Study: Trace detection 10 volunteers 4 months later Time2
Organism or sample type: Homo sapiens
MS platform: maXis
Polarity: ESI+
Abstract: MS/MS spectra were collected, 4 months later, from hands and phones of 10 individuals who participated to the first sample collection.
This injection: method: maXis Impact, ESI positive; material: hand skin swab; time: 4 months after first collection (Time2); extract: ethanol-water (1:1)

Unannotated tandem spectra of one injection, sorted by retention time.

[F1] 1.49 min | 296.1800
> 70 %: [183.101]
30–70 %: [133.060	136.078	153.164	190.986	213.004	250.073	278.197	281.239]
10–30 %: [151.068	163.796	165.087	184.102	193.088	197.071	268.011	287.161	290.995]

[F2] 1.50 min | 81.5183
> 70 %: [79.019	79.518]

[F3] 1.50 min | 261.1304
> 70 %: [261.133]
30–70 %: [132.105]
10–30 %: [118.047	139.078	159.098	170.057	183.096	187.049	194.165	198.109	207.129	219.077	225.077	238.155	242.074	243.150	244.132	245.118]

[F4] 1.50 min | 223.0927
> 70 %: [223.093]
30–70 %: [112.051]
10–30 %: [120.080	137.113	149.093	152.965	158.088	165.041	166.083	177.118	182.984	183.107	192.091	203.019	205.066	205.091	207.011	221.073]

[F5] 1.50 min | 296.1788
> 70 %: [183.098]
10–30 %: [121.096	141.018	146.016	165.047	178.049	193.008	203.025	209.015	213.077	215.040	231.945	237.081	254.956	257.246	268.067	272.980	274.060]

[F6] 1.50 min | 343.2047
> 70 %: [183.098]
10–30 %: [95.080	98.067	114.094	155.079	168.865	183.010	199.060	203.056	207.055	210.075	213.065	217.146	233.074	299.090	323.218	327.093	341.242]

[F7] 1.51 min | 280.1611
> 70 %: [280.163]
10–30 %: [95.046	103.004	144.974	161.011	166.086	171.029	192.060	220.012	239.065	240.007	241.013	241.118	251.074	259.007	262.214	263.182	268.223]

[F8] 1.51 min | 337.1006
> 70 %: [225.106]
30–70 %: [121.061	139.049	197.043	203.036	207.034	223.118	249.158	250.069	265.109	272.030	278.991	286.147	291.161	315.031	317.958	325.049	335.176]

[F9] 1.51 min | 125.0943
> 70 %: [84.959	125.092]
10–30 %: [75.885	97.988	102.955	115.029]
≤ 10 %: [107.085]

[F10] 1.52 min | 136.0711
> 70 %: [136.073]
30–70 %: [117.961]
10–30 %: [96.876	106.023	107.046	114.028	118.019	120.084	126.039	133.014	134.015]

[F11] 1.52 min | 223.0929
> 70 %: [223.091]
30–70 %: [121.063	129.053	137.062	141.951	147.068	159.972	160.986	166.087	177.102	181.047	182.996	183.098	204.092	205.082	207.138	210.130	213.097]

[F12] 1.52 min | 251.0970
> 70 %: [251.100]
10–30 %: [107.085	125.097	137.066	145.096	169.127	177.089	179.065	183.069	183.098	184.107	187.098	189.052	205.023	208.089	229.117	231.028	239.061]

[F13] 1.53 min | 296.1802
> 70 %: [183.099]
10–30 %: [166.089]
≤ 10 %: [131.045	131.073	136.069	158.965	174.056	194.070	199.068	210.115	215.971	223.048	233.086	236.107	239.061	244.144	272.998	294.103]

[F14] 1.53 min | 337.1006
> 70 %: [183.097	337.104]
30–70 %: [111.076	151.154	181.081	189.049	195.064	206.082	223.095	224.090	225.110	236.083	259.084	274.010	291.069	297.004	301.072	320.183]

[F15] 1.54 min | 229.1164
> 70 %: [183.115]
30–70 %: [84.039	113.968	118.082	123.082	169.083	188.972	229.117]
10–30 %: [114.091	115.046	116.066	116.951	168.101	170.130	184.107	212.160	220.999	221.105]

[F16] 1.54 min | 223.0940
> 70 %: [223.094]
10–30 %: [97.967	99.081	120.080	125.073	141.958	150.008	159.967	175.003	177.108	177.166	182.084	182.984	184.110	192.041	196.105	200.971	208.756]

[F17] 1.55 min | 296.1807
> 70 %: [183.097]
30–70 %: [257.243]
10–30 %: [120.078	125.133	136.067	166.055	166.092	182.095	182.789	183.139	184.101	187.972	206.030	216.987	239.086	275.266	289.069	291.103]

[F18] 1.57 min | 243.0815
> 70 %: [183.097]
30–70 %: [243.084]
10–30 %: [121.098	151.109	165.057	180.017	181.095	183.069	184.110	189.169	189.197	194.010	197.073	197.118	210.112	223.149	240.072	241.100]

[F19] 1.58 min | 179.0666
> 70 %: [179.069]
30–70 %: [75.883	86.089	97.992	120.078	123.014	124.048	133.003	141.032	143.108	144.117	148.069	157.068	158.120	167.006	170.062	171.080	171.095]

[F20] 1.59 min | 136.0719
> 70 %: [136.072]
10–30 %: [75.941	97.096	97.990	117.957	119.057	119.082	121.037	133.049]
≤ 10 %: [98.022	109.065]

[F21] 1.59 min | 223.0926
> 70 %: [223.096]
10–30 %: [86.058	101.064	119.068	123.040	123.113	125.037	134.061	141.958	157.071	170.052	179.028	181.050	183.101	187.144	203.107	204.109	205.084]

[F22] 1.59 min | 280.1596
> 70 %: [280.163]
10–30 %: [116.071	140.053	153.071	165.067	166.083	167.068	167.093	183.099	193.988	200.083	221.067	223.025	226.070	238.102	239.102	247.067	252.170]

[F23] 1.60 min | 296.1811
> 70 %: [183.099]
10–30 %: [136.071	139.047	150.077	165.072	171.042	183.050	184.103	198.022	223.078	232.036	243.091	250.996	254.956	257.251	268.043	274.963	275.267]

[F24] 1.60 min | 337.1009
> 70 %: [337.102]
30–70 %: [114.089	135.003	183.098	196.039	223.096	225.108	266.066	274.990	301.145	329.192	334.081	335.159]
10–30 %: [195.015	203.164	248.141	249.145	335.191]

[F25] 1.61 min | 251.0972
> 70 %: [251.096]
30–70 %: [136.073]
10–30 %: [85.060	135.038	179.084	181.050	181.093	183.101	192.917	194.099	205.106	206.039	206.128	209.078	212.024	229.078	232.076	233.084]

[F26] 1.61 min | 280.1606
> 70 %: [280.164]
10–30 %: [99.045	127.035	148.036	166.081	183.096	199.063	227.749	244.854]
≤ 10 %: [166.117	171.110	195.065	205.080	213.042	217.073	219.051	252.009	261.036]

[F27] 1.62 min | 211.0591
> 70 %: [211.057]
30–70 %: [118.045	153.071]
10–30 %: [82.026	105.032	105.076	136.076	143.995	150.128	152.107	163.023	167.016	167.076	168.080	181.926	185.116	193.099	198.143]

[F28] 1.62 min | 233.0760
> 70 %: [233.074]
30–70 %: [86.104	144.960	153.093	165.953	167.050	167.076	175.040	186.978	187.147	191.041	199.071	202.118	221.068]
10–30 %: [191.019	193.066	215.057	226.890]

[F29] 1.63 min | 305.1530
> 70 %: [112.917	122.060	144.077	172.051	180.068	193.047	245.080	260.920	303.189]
30–70 %: [131.000	138.073	150.123	201.047	221.995	249.054	261.870	286.170	293.080]

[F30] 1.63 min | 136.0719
> 70 %: [136.074]
10–30 %: [117.092	117.963	124.045]
≤ 10 %: [91.056	110.065	133.031]

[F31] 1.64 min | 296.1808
> 70 %: [183.097]
10–30 %: [120.078	136.069	153.041	160.989	181.020	184.103	196.086	210.098	217.090	252.120	254.026	255.236	256.146	278.107	278.161	279.154	291.121]

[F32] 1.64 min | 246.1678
> 70 %: [114.090	246.166]
30–70 %: [100.072	101.024	121.059	126.095	146.064	149.063	165.057	169.093	181.047	199.069	201.078	207.057	208.955	211.031	227.142	228.118]

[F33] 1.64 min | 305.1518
> 70 %: [305.156]
30–70 %: [143.108	173.024	220.006	245.079	261.129	263.082	267.100]
10–30 %: [127.075	141.061	183.099	216.080	238.076	242.062	274.155	287.205	289.019	303.151]

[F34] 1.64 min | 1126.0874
> 70 %: [188.071	205.097]
30–70 %: [922.008]
10–30 %: [170.060	189.077	198.151	206.101	207.069	394.938	554.686	565.955	630.153	769.966	803.525	805.907	814.382	945.581	955.608]

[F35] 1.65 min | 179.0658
> 70 %: [179.069]
30–70 %: [97.988	110.028	123.037	126.039	133.038	137.059	137.076	140.049	140.077	143.104	144.089	147.042	150.016	159.108	161.062	169.044	171.102]

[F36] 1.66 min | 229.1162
> 70 %: [118.084	229.119]
30–70 %: [183.113	186.111]
10–30 %: [84.042	86.097	130.061	151.071	151.813	163.944	178.017	186.983	193.114	197.244	213.092	219.051	220.972	225.119]

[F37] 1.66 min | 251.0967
> 70 %: [251.096]
30–70 %: [234.115]
10–30 %: [85.023	137.071	143.101	145.103	152.029	162.974	183.099	189.008	200.066	213.080	219.060	222.098	235.105	235.127	237.066	249.154]

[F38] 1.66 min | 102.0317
> 70 %: [79.017]
30–70 %: [88.020]
10–30 %: [84.956	97.028	102.030]

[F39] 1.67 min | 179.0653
> 70 %: [106.017	123.007	137.960	139.980	167.037	168.065]
30–70 %: [105.099	116.096	139.035	140.079	144.026	157.056	161.057	162.051	163.028	163.068	170.070	171.083]

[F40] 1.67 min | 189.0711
> 70 %: [146.060]
30–70 %: [144.079	170.062	189.072]
10–30 %: [91.053	118.062	118.077	121.961	128.053	138.037	143.110	148.952	149.117	153.088	169.969	177.023	178.999	179.806]

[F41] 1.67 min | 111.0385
> 70 %: [88.022]
30–70 %: [79.991	80.059	88.007	90.005	98.994	99.014	100.014	100.030	109.040	111.038]
10–30 %: [80.109	99.089]

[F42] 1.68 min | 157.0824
> 70 %: [157.083]
10–30 %: [77.873	97.990	99.025	106.992	109.022	128.013	139.073	140.115	143.104	155.045]
≤ 10 %: [97.062	132.043	146.049]

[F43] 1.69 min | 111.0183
> 70 %: [88.022]
30–70 %: [77.996	79.016	87.008	88.002	88.998	91.025	96.008	97.006	99.012	100.016	100.032	100.124	101.028	102.026	109.015	109.032]
10–30 %: [91.081]

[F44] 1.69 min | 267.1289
> 70 %: [267.133]
10–30 %: [93.067	109.092	112.991	125.057	132.075	136.069	139.052	143.106	165.057	186.057	197.907	203.146	206.116	220.053	221.126	244.023	245.920]

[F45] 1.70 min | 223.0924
> 70 %: [223.096]
10–30 %: [97.969	99.045	120.037	120.080	141.952	155.107	177.010	178.201	180.130	181.942	182.074	182.956	183.102	197.029	204.101	207.141	212.076]

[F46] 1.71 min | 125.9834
> 70 %: [84.957]
30–70 %: [124.049]
10–30 %: [88.026	97.066	97.102	100.992	102.967	107.005	108.084	110.973	124.029]
≤ 10 %: [88.071	107.085]

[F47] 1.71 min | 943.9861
> 70 %: [943.982]
30–70 %: [507.511	533.964	585.644	597.966	633.575	667.964	695.053	904.890	941.485]
10–30 %: [239.967	387.114	499.433	542.909	706.866	764.057	789.992	883.264]

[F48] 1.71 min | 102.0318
> 70 %: [88.023]
30–70 %: [79.017]
10–30 %: [75.014	78.999	79.065	84.959	97.026	99.891	100.034]
≤ 10 %: [88.900]

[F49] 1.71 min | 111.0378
> 70 %: [87.001	98.005]
30–70 %: [79.022	88.021	97.010	97.031	99.011	100.011	101.007	106.015	109.018]
10–30 %: [91.032	101.040]

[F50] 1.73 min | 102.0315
> 70 %: [79.017	88.022]
30–70 %: [97.028]
10–30 %: [78.989	82.019	91.025	100.032]
≤ 10 %: [82.961	84.957	88.111	90.874	95.999	98.014	98.101	99.869]

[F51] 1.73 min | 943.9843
> 70 %: [943.985]
30–70 %: [460.402	613.646]
10–30 %: [262.117	395.401	473.908	483.440	505.057	543.498	604.965	667.404	686.443	689.722	694.717	695.126	712.168	731.955	940.991]

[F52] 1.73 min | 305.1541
> 70 %: [305.155]
10–30 %: [128.985	137.050	139.122	159.113	173.073	185.019	217.099	245.072	248.025	253.078	258.137	265.068	268.064	277.054	282.901	285.185	303.162]

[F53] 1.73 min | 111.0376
> 70 %: [79.019	93.970	102.030	106.013]
30–70 %: [83.049	86.998	88.023	96.008	99.011	99.871	100.013	100.954	109.020]

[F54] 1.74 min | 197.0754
> 70 %: [164.990	179.068	197.076]
30–70 %: [116.043	128.015	134.947	148.043	152.061	155.072	155.965	162.031	169.132	172.937	172.977	174.070	181.106]
10–30 %: [100.118	153.091]

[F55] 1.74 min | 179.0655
> 70 %: [106.064	114.043	114.948	115.052	124.052	132.009	133.148	135.049	137.087	139.042	140.039	146.043]
30–70 %: [90.939	104.047	139.959	143.037	157.975	179.068]

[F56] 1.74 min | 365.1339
> 70 %: [251.128	335.006	365.132]
30–70 %: [90.058	158.995	165.085	167.070	177.005	181.071	181.092	193.085	207.057	209.076	212.067	219.980	303.054	319.091	363.310]

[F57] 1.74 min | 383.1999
> 70 %: [183.095	225.112]
30–70 %: [153.088	181.084	182.087	223.092	227.022	248.903	251.065	282.974	293.100	295.184	313.080	316.990	332.976	339.219	340.143	381.189]

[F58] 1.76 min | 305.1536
> 70 %: [137.058	145.098	160.991	188.098	188.126	194.865	197.046	205.080	211.980	248.119	249.139	259.008	265.025	277.050	289.073	303.117	303.210]
30–70 %: [280.982]

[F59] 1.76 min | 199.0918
> 70 %: [181.087	199.091]
30–70 %: [95.046	123.040	135.939	155.069	157.998	158.038	163.079	164.036	166.038	176.061	183.104	197.060]
10–30 %: [139.073	154.080	176.975]

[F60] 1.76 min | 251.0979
> 70 %: [251.095]
30–70 %: [86.093	99.043	121.086	199.085	221.076	237.955]
10–30 %: [105.027	114.049	116.079	170.044	203.073	210.023	210.944	221.224	225.101	226.025	230.251]

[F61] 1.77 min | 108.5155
> 70 %: [80.989	86.021	91.035	99.002	100.028]

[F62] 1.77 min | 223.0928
> 70 %: [223.095]
10–30 %: [101.056	141.961	147.078	159.972	165.052	177.007	177.095	179.068	183.104	185.045	196.142	198.956	199.099	202.053	204.064	207.066	221.070]

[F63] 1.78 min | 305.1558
> 70 %: [305.156]
10–30 %: [130.975	133.044	137.134	185.108	200.881	203.025	214.075	215.051	216.045	235.005	255.042	271.021	277.096	286.009	286.922	288.167	303.113]

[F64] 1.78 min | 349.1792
> 70 %: [349.182]
30–70 %: [256.990]
10–30 %: [97.029	132.114	138.056	141.047	176.116	181.087	185.077	189.995	194.029	196.047	218.065	225.050	267.158	284.043	286.086	306.184]

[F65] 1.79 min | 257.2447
> 70 %: [224.144	239.148]
30–70 %: [114.088	141.089	142.091	145.098	151.097	165.095	171.008	193.088	197.141	199.108	200.095	207.086	235.063	238.991	241.168	243.135]

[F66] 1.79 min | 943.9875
> 70 %: [943.994]
30–70 %: [353.007	387.894	402.061	473.990	486.060	508.125	511.941	536.906	560.707	568.035	593.987	596.964	687.038	706.570	811.493	837.644	866.552]

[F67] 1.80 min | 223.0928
> 70 %: [223.093]
10–30 %: [122.058	154.995	159.973	177.055	181.042	182.980	183.099	187.978	190.135	197.054	202.061	206.030	206.150	207.134	208.009	210.141	215.089]

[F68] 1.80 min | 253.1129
> 70 %: [253.113]
30–70 %: [95.082	167.032	193.974	199.102	235.002	246.964]
10–30 %: [109.067	123.045	125.095	139.031	155.102	193.086	195.081	209.049	210.118	234.928	243.069]

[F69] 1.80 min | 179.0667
> 70 %: [179.067]
30–70 %: [105.032	109.099	124.048	132.004	133.003	135.081	136.069	142.089	147.044	150.014	154.928	157.014	159.990	161.062	169.028	171.076	175.022]

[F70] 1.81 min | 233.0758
> 70 %: [233.079]
30–70 %: [129.977	142.013	146.037	151.073	158.920	172.979	184.086	186.146	186.184	193.033	197.096	198.080	201.075	209.038	216.098	217.061	217.146]

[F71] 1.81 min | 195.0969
> 70 %: [97.102	102.988	121.061	129.021	134.940	153.012	161.095	173.021	174.033	177.079]
30–70 %: [115.101	136.071	153.049	153.944	165.026	169.041	173.959	195.098]

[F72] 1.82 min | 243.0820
> 70 %: [243.084]
10–30 %: [84.043	112.039	112.075	114.089	116.073	141.961	150.059	167.104	183.098	184.131	185.078	193.063	200.131	202.107	203.010	207.063	225.104]

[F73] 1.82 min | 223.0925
> 70 %: [223.095]
30–70 %: [181.935	184.061	197.133	201.053	217.073]
10–30 %: [97.988	99.039	136.120	155.047	160.111	164.962	165.167	181.084	201.081	205.092	207.054	211.071]

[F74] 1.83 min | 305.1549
> 70 %: [305.156]
10–30 %: [137.066	152.043	173.092	174.151	242.152	282.131	283.018]
≤ 10 %: [114.089	124.071	133.104	155.007	174.012	187.091	195.095	242.961	259.141	294.964]
